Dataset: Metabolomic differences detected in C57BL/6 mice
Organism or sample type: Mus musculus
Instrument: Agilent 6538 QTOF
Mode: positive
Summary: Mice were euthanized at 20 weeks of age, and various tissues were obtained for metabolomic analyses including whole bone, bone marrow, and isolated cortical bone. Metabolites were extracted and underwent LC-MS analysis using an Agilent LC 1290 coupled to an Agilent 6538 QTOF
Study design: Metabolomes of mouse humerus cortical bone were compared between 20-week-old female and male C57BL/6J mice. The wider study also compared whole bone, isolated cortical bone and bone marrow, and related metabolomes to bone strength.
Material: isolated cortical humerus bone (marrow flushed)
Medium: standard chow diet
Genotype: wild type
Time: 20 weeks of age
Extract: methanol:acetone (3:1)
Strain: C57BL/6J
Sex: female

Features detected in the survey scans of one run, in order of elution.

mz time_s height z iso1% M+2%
412.844 1359 2.0e3 - - -
752.776 1359 1.9e3 - - -
324.322 1359 1.5e3 - - -
291.116 1359 1.4e3 - - -
1064.718 1359 1.2e3 - - -
198.993 1359 1.2e3 - - -
146.978 1360 2.8e3 - - -
478.838 1360 2.5e3 - - -
699.783 1360 1.9e3 - - -
862.779 1360 1.5e3 - - -
1108.718 1360 1.4e3 - - -
160.031 1360 1.3e3 - - -
365.133 1360 1.3e3 - - -
998.742 1360 1.1e3 - - -
295.147 1361 3.3e3 - - -
430.382 1361 2.3e3 - - -
830.796 1361 2.1e3 - - -
489.882 1361 2.0e3 - - -
802.797 1361 1.8e3 - - -
808.740 1361 1.2e3 - - -
683.812 1361 1.1e3 - - -
162.996 1363 3.5e3 - - -
410.854 1363 3.3e3 - - -
845.789 1363 2.7e3 - - -
625.854 1363 2.4e3 - - -
326.889 1364 2.3e3 - - -
641.833 1364 2.2e3 - - -
171.146 1364 1.6e3 - - -
996.741 1364 1.4e3 - - -
1116.732 1364 1.2e3 - - -
547.840 1364 1.2e3 - - -
1106.694 1364 1.1e3 - - -
379.913 1365 2.7e3 - - -
548.818 1365 2.2e3 - - -
981.761 1365 2.1e3 1 54 -
522.594 1365 2.0e3 - - -
792.758 1365 1.7e3 - - -
876.728 1365 1.6e3 - - -
980.759 1365 1.4e3 - - -
228.265 1365 1.4e3 - - -
